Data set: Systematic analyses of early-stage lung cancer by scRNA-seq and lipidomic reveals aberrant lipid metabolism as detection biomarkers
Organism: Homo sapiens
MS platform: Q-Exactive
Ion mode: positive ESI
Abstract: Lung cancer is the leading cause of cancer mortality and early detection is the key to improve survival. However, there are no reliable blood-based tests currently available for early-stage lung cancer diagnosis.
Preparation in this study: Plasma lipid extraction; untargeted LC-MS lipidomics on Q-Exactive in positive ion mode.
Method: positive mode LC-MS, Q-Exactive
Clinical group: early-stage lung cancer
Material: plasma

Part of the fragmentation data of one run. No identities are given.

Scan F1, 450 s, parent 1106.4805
mz=184.074 int=999
mz=86.097 int=265
mz=1106.485 int=232
mz=125.000 int=152
mz=1070.492 int=77
mz=91.930 int=74
mz=198.089 int=65

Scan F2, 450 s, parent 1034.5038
mz=184.074 int=999
mz=86.097 int=207
mz=1034.503 int=205
mz=125.000 int=134
mz=185.077 int=59

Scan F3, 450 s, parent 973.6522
mz=184.074 int=999
mz=86.097 int=204
mz=125.000 int=136
mz=185.077 int=48

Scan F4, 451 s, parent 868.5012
mz=184.074 int=999
mz=86.097 int=253
mz=125.000 int=111
mz=868.495 int=107
mz=91.931 int=103

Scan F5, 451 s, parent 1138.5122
mz=184.074 int=999
mz=86.097 int=243
mz=1138.516 int=166
mz=125.000 int=140
mz=185.078 int=61
mz=198.089 int=50
mz=1102.527 int=47
mz=98.985 int=40

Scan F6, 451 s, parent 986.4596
mz=184.074 int=999
mz=86.097 int=235
mz=986.462 int=138
mz=125.000 int=133
mz=185.077 int=67

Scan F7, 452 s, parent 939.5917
mz=184.074 int=999
mz=939.602 int=498
mz=86.097 int=242
mz=219.174 int=129
mz=125.000 int=117
mz=185.077 int=54

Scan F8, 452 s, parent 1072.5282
mz=184.074 int=999
mz=86.097 int=218
mz=125.000 int=138
mz=1072.533 int=115
mz=1036.561 int=57
mz=198.089 int=42

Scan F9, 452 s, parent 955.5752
mz=184.074 int=999
mz=955.572 int=559
mz=86.097 int=231
mz=125.000 int=122
mz=91.931 int=75
mz=185.077 int=47

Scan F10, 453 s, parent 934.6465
mz=184.073 int=999
mz=163.112 int=740
mz=415.175 int=560
mz=219.174 int=480
mz=527.301 int=478
mz=107.050 int=432
mz=471.238 int=399
mz=749.426 int=265
mz=693.363 int=237
mz=83.050 int=231

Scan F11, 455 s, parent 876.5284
mz=184.074 int=999
mz=86.097 int=173
mz=876.529 int=125
mz=125.000 int=97

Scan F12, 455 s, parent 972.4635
mz=184.074 int=999
mz=86.097 int=228
mz=125.000 int=122
mz=972.473 int=120
mz=185.077 int=59

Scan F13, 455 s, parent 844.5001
mz=184.074 int=999
mz=86.097 int=244
mz=125.000 int=116
mz=91.931 int=114
mz=844.499 int=87
mz=60.081 int=43

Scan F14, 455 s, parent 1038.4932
mz=184.074 int=999
mz=86.097 int=259
mz=1038.481 int=172
mz=125.000 int=153
mz=185.077 int=57

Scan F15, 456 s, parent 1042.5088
mz=184.074 int=999
mz=86.097 int=242
mz=125.000 int=135
mz=185.077 int=61
mz=198.089 int=46
mz=1006.510 int=41

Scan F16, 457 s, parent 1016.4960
mz=184.073 int=999
mz=86.097 int=270
mz=1016.487 int=183
mz=125.000 int=120
mz=938.579 int=76
mz=198.089 int=72
mz=91.933 int=65
mz=185.077 int=58

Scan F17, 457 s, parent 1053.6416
mz=184.074 int=999
mz=86.097 int=275
mz=125.000 int=126
mz=91.933 int=76
mz=185.077 int=56
mz=132.905 int=41

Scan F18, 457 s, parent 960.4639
mz=184.074 int=999
mz=86.097 int=216
mz=125.000 int=117
mz=185.077 int=41

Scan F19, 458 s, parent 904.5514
mz=184.074 int=999
mz=86.097 int=213
mz=125.000 int=113
mz=185.077 int=60

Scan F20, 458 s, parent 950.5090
mz=184.074 int=999
mz=86.097 int=262
mz=950.510 int=217
mz=125.000 int=137
mz=185.077 int=46
mz=91.933 int=41

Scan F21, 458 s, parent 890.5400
mz=184.074 int=999
mz=86.097 int=217
mz=890.537 int=149
mz=198.089 int=133
mz=125.000 int=107

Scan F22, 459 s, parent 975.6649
mz=184.074 int=999
mz=86.097 int=235
mz=125.000 int=123
mz=975.660 int=121
mz=185.076 int=51
mz=91.932 int=42

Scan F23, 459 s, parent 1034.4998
mz=184.074 int=999
mz=1034.504 int=207
mz=86.097 int=207
mz=125.000 int=139
mz=185.077 int=63

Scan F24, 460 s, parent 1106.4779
mz=184.074 int=999
mz=86.097 int=275
mz=1106.484 int=256
mz=125.000 int=152
mz=1070.499 int=85
mz=198.089 int=80

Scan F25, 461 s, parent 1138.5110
mz=184.074 int=999
mz=86.097 int=261
mz=1138.515 int=167
mz=125.000 int=159
mz=185.077 int=49
mz=198.090 int=47
mz=91.929 int=47
mz=1102.517 int=44

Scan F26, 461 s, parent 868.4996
mz=184.074 int=999
mz=86.097 int=221
mz=125.000 int=122
mz=91.929 int=45

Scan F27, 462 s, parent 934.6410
mz=163.112 int=999
mz=184.073 int=920
mz=415.175 int=879
mz=219.174 int=699
mz=527.301 int=657
mz=471.238 int=586
mz=107.050 int=526
mz=749.426 int=387
mz=693.364 int=381
mz=83.050 int=329

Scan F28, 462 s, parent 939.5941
mz=939.598 int=999
mz=184.074 int=677
mz=219.174 int=242
mz=86.097 int=169
mz=125.000 int=95
mz=185.077 int=64
mz=91.934 int=31
mz=661.410 int=28

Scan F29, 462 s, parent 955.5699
mz=955.571 int=999
mz=184.073 int=819
mz=86.097 int=203
mz=125.000 int=121
mz=185.077 int=48

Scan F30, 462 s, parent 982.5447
mz=184.073 int=999
mz=86.097 int=231
mz=982.552 int=145
mz=125.000 int=135
mz=259.169 int=44
mz=185.077 int=44

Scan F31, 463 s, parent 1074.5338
mz=184.074 int=999
mz=86.097 int=226
mz=125.000 int=139
mz=1074.535 int=120
mz=185.077 int=51
mz=1038.553 int=41

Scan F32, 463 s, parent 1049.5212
mz=184.074 int=999
mz=132.905 int=318
mz=86.097 int=229
mz=125.000 int=152
mz=1049.509 int=144
mz=185.077 int=52

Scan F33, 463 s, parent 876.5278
mz=184.074 int=999
mz=86.097 int=176
mz=876.529 int=119
mz=125.000 int=104

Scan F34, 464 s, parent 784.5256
mz=184.074 int=999
mz=86.097 int=167
mz=784.524 int=106
mz=125.000 int=99

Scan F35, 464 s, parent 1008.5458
mz=184.074 int=999
mz=86.097 int=275
mz=125.000 int=144
mz=1008.540 int=64
mz=185.077 int=62

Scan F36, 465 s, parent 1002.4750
mz=184.074 int=999
mz=1002.474 int=324
mz=86.097 int=298
mz=125.000 int=147
mz=84.912 int=67
mz=185.077 int=62

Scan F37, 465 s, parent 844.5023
mz=184.074 int=999
mz=86.097 int=210
mz=844.504 int=122
mz=125.000 int=110

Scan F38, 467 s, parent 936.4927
mz=184.074 int=999
mz=86.097 int=226
mz=936.492 int=153
mz=125.000 int=113
mz=185.077 int=65
mz=878.529 int=54

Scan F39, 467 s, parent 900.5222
mz=184.074 int=999
mz=86.097 int=240
mz=900.519 int=150
mz=125.000 int=111
mz=643.490 int=98
mz=644.492 int=54
mz=91.929 int=53
mz=146.982 int=46

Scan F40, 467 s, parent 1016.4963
mz=184.074 int=999
mz=86.097 int=283
mz=1016.490 int=246
mz=125.000 int=159
mz=91.933 int=71
mz=185.077 int=54

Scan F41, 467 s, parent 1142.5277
mz=184.074 int=999
mz=86.097 int=250
mz=125.000 int=179
mz=185.077 int=53

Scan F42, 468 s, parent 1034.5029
mz=184.074 int=999
mz=86.097 int=230
mz=1034.500 int=220
mz=125.000 int=147
mz=185.077 int=67

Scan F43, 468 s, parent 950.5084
mz=184.074 int=999
mz=86.097 int=236
mz=950.507 int=188
mz=125.000 int=108
mz=185.077 int=52

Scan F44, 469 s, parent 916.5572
mz=184.074 int=999
mz=86.097 int=231
mz=125.000 int=111
mz=91.932 int=72
mz=185.078 int=52
mz=848.550 int=44

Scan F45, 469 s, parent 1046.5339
mz=184.073 int=999
mz=86.097 int=267
mz=125.000 int=148
mz=91.930 int=53
mz=185.077 int=45

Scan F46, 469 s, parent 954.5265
mz=184.074 int=999
mz=86.097 int=227
mz=125.000 int=123
mz=954.513 int=114
mz=185.078 int=62

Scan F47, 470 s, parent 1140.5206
mz=184.074 int=999
mz=86.097 int=260
mz=1140.515 int=191
mz=125.000 int=166
mz=185.077 int=65
mz=198.089 int=49
mz=91.930 int=40

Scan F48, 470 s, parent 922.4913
mz=184.074 int=999
mz=86.097 int=202
mz=125.000 int=145
mz=922.496 int=135

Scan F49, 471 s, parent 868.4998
mz=184.074 int=999
mz=86.097 int=239
mz=125.000 int=112

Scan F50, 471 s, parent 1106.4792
mz=184.074 int=999
mz=86.097 int=321
mz=1106.487 int=238
mz=125.000 int=167
mz=198.090 int=57
mz=1070.491 int=50
mz=185.077 int=50

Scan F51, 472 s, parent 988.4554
mz=184.074 int=999
mz=86.097 int=227
mz=988.470 int=120
mz=125.000 int=117
mz=185.077 int=80

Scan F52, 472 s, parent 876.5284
mz=184.074 int=999
mz=86.097 int=174
mz=876.529 int=131
mz=125.000 int=92

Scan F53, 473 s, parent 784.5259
mz=184.074 int=999
mz=86.097 int=159
mz=784.526 int=112
mz=125.000 int=97

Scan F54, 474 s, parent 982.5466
mz=184.074 int=999
mz=86.097 int=208
mz=982.551 int=167
mz=125.000 int=121
mz=185.077 int=41

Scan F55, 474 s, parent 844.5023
mz=184.074 int=999
mz=86.097 int=202
mz=844.502 int=122
mz=125.000 int=104

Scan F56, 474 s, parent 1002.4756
mz=184.074 int=999
mz=1002.476 int=297
mz=86.097 int=280
mz=125.000 int=164
mz=185.077 int=44

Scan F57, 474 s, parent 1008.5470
mz=184.074 int=999
mz=86.097 int=230
mz=125.000 int=133
mz=185.077 int=66
mz=1008.535 int=55

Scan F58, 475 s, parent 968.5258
mz=184.074 int=999
mz=86.097 int=219
mz=968.529 int=121
mz=125.000 int=121
mz=185.077 int=44

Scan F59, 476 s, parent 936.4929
mz=184.074 int=999
mz=86.097 int=196
mz=936.496 int=110
mz=878.527 int=110
mz=125.000 int=110
mz=185.077 int=47

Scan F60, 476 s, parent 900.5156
mz=184.073 int=999
mz=86.097 int=336
mz=900.517 int=229
mz=643.491 int=212
mz=644.494 int=113
mz=125.000 int=97
mz=146.981 int=93
mz=841.433 int=68
mz=91.928 int=64
mz=185.077 int=49

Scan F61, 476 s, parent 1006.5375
mz=184.074 int=999
mz=86.097 int=278
mz=125.000 int=141
mz=185.077 int=53

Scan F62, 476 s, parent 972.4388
mz=184.074 int=999
mz=86.097 int=232
mz=125.000 int=121
mz=185.077 int=77

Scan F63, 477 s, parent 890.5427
mz=184.074 int=999
mz=86.097 int=192
mz=890.546 int=110
mz=125.000 int=109

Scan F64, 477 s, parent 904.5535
mz=184.074 int=999
mz=86.097 int=194
mz=125.000 int=123
mz=904.563 int=119
mz=185.077 int=58

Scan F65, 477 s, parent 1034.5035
mz=184.074 int=999
mz=86.097 int=239
mz=1034.504 int=220
mz=125.000 int=155
mz=185.077 int=56

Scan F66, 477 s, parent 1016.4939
mz=184.074 int=999
mz=86.097 int=252
mz=1016.488 int=246
mz=125.000 int=142
mz=185.077 int=61
mz=198.089 int=52

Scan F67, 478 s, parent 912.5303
mz=184.074 int=999
mz=86.097 int=250
mz=125.000 int=112
mz=185.077 int=53

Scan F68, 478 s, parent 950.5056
mz=184.074 int=999
mz=86.097 int=226
mz=950.504 int=224
mz=125.000 int=134
mz=185.077 int=47

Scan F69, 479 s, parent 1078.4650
mz=184.074 int=999
mz=86.097 int=249
mz=125.000 int=168
mz=185.078 int=67
mz=91.929 int=42

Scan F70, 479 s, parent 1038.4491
mz=184.074 int=999
mz=86.097 int=275
mz=125.000 int=150
mz=185.077 int=69

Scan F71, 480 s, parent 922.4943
mz=184.074 int=999
mz=86.097 int=209
mz=922.495 int=153
mz=125.000 int=127
mz=185.077 int=68
mz=91.932 int=49

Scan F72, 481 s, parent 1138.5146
mz=184.074 int=999
mz=86.097 int=303
mz=125.000 int=196
mz=1138.522 int=165
mz=98.985 int=64
mz=185.077 int=56
mz=198.089 int=51

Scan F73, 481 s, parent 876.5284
mz=184.074 int=999
mz=86.097 int=165
mz=876.529 int=128
mz=125.000 int=101

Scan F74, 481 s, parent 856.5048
mz=184.074 int=999
mz=86.097 int=243
mz=91.929 int=157
mz=125.000 int=122
mz=673.542 int=121
mz=856.492 int=90

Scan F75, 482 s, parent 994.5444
mz=184.074 int=999
mz=86.097 int=242
mz=125.000 int=133
mz=185.077 int=47

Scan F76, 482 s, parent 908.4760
mz=184.074 int=999
mz=86.097 int=200
mz=125.000 int=110
mz=185.078 int=58

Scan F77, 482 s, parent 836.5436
mz=184.074 int=999
mz=86.097 int=184
mz=125.000 int=106
mz=185.077 int=104

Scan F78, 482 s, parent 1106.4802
mz=184.074 int=999
mz=86.097 int=261
mz=1106.493 int=217
mz=125.000 int=165
mz=185.077 int=47

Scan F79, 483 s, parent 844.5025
mz=184.074 int=999
mz=86.097 int=197
mz=844.502 int=141
mz=125.000 int=114
mz=60.082 int=50

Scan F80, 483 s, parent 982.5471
mz=184.074 int=999
mz=86.097 int=204
mz=982.552 int=137
mz=125.000 int=119
mz=185.077 int=42

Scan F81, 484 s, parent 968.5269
mz=184.074 int=999
mz=86.097 int=227
mz=125.000 int=130
mz=968.530 int=116
mz=185.077 int=48

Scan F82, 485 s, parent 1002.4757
mz=184.074 int=999
mz=86.097 int=263
mz=1002.475 int=253
mz=125.000 int=145
mz=185.078 int=44

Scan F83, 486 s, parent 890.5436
mz=184.074 int=999
mz=86.097 int=190
mz=890.548 int=128
mz=125.000 int=98
mz=198.090 int=61
mz=91.930 int=46
mz=185.078 int=45

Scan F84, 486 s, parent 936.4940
mz=184.074 int=999
mz=86.097 int=230
mz=936.496 int=130
mz=125.000 int=120
mz=185.077 int=55
mz=878.525 int=41

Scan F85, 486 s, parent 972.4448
mz=184.074 int=999
mz=86.097 int=248
mz=972.459 int=130
mz=125.000 int=123
mz=185.077 int=81

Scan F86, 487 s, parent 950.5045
mz=184.074 int=999
mz=86.097 int=251
mz=950.504 int=204
mz=125.000 int=125
mz=185.077 int=58

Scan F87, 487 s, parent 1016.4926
mz=184.074 int=999
mz=1016.492 int=304
mz=86.097 int=299
mz=125.000 int=152
mz=185.078 int=55
mz=198.089 int=52

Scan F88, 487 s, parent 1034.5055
mz=184.074 int=999
mz=86.097 int=229
mz=1034.500 int=214
mz=125.000 int=155
mz=185.078 int=48

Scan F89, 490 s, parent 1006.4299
mz=184.074 int=999
mz=86.097 int=276
mz=125.000 int=157
mz=1006.445 int=111
mz=185.077 int=59

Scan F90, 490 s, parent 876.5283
mz=184.074 int=999
mz=86.097 int=177
mz=876.528 int=132
mz=125.000 int=99

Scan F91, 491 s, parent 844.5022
mz=184.074 int=999
mz=86.097 int=238
mz=844.502 int=123
mz=125.000 int=110

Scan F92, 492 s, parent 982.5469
mz=184.074 int=999
mz=86.097 int=205
mz=982.553 int=150
mz=125.000 int=125
mz=185.077 int=44

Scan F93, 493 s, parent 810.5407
mz=184.074 int=999
mz=86.097 int=140
mz=810.543 int=108
mz=125.000 int=74

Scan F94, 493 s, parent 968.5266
mz=184.074 int=999
mz=86.097 int=230
mz=125.000 int=137
mz=185.077 int=51

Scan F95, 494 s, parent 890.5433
mz=184.074 int=999
mz=86.097 int=182
mz=890.545 int=118
mz=125.000 int=100

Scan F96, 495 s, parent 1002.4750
mz=184.074 int=999
mz=86.097 int=242
mz=1002.475 int=212
mz=125.000 int=151
mz=185.077 int=50

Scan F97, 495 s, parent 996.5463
mz=184.074 int=999
mz=86.097 int=218
mz=125.000 int=109
mz=996.561 int=65
mz=185.077 int=57
mz=91.928 int=43

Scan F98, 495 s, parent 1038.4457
mz=184.074 int=999
mz=86.097 int=258
mz=125.000 int=151
mz=185.077 int=61

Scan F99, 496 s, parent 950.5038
mz=184.073 int=999
mz=86.097 int=261
mz=950.504 int=219
mz=125.000 int=144
mz=185.077 int=54
mz=198.089 int=43

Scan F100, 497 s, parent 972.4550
mz=184.074 int=999
mz=86.097 int=237
mz=125.000 int=146
mz=972.460 int=131
mz=185.077 int=62

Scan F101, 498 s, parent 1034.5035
mz=184.073 int=999
mz=1034.498 int=224
mz=86.097 int=217
mz=125.000 int=151
mz=185.077 int=60

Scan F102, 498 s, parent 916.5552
mz=184.074 int=999
mz=86.097 int=194
mz=125.000 int=102
mz=916.556 int=65
mz=91.930 int=48
mz=185.077 int=44

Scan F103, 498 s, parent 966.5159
mz=184.074 int=999
mz=86.097 int=224
mz=259.169 int=160
mz=125.000 int=103
mz=966.524 int=94
mz=260.173 int=80

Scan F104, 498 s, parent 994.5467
mz=184.074 int=999
mz=86.097 int=249
mz=125.000 int=135
mz=185.077 int=52
mz=958.570 int=50

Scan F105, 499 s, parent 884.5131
mz=184.074 int=999
mz=86.097 int=216
mz=125.000 int=104
mz=884.507 int=100
mz=185.077 int=68

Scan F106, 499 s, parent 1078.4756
mz=184.073 int=999
mz=86.097 int=224
mz=1078.477 int=178
mz=125.000 int=161
mz=185.078 int=65

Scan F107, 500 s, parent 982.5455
mz=184.074 int=999
mz=86.097 int=227
mz=982.550 int=165
mz=125.000 int=133
mz=185.077 int=43

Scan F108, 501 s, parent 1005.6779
mz=184.074 int=999
mz=86.097 int=300
mz=125.000 int=158
mz=713.533 int=87
mz=185.077 int=55
mz=146.982 int=42

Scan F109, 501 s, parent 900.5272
mz=184.074 int=999
mz=86.097 int=247
mz=900.517 int=120
mz=125.000 int=90
mz=643.488 int=49

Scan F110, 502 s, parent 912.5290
mz=184.074 int=999
mz=86.097 int=385
mz=657.507 int=364
mz=912.526 int=326
mz=146.982 int=154
mz=658.510 int=129
mz=125.000 int=112
mz=853.454 int=93
mz=185.077 int=50
mz=71.074 int=42

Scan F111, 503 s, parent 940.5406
mz=184.074 int=999
mz=86.097 int=237
mz=125.000 int=128
mz=185.077 int=63
mz=940.538 int=55

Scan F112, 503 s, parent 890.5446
mz=184.073 int=999
mz=86.097 int=199
mz=890.546 int=132
mz=125.000 int=116

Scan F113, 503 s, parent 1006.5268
mz=184.074 int=999
mz=86.097 int=341
mz=1006.537 int=286
mz=713.532 int=188
mz=125.000 int=149
mz=714.538 int=89
mz=146.982 int=82
mz=185.077 int=68
mz=947.447 int=56
mz=71.073 int=46

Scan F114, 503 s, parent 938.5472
mz=184.074 int=999
mz=86.097 int=249
mz=125.000 int=120
mz=938.538 int=97
mz=185.077 int=50

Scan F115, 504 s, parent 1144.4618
mz=184.074 int=999
mz=86.097 int=263
mz=1144.464 int=202
mz=125.000 int=176
mz=185.077 int=51
mz=98.985 int=41

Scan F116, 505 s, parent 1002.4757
mz=184.073 int=999
mz=86.097 int=255
mz=1002.479 int=236
mz=125.000 int=130
mz=711.517 int=59
mz=185.077 int=55

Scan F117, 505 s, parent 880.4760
mz=184.074 int=999
mz=86.097 int=190
mz=125.000 int=110
mz=880.472 int=86
mz=185.077 int=44

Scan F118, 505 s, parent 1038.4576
mz=184.074 int=999
mz=86.097 int=243
mz=1038.459 int=207
mz=125.000 int=140
mz=185.077 int=46
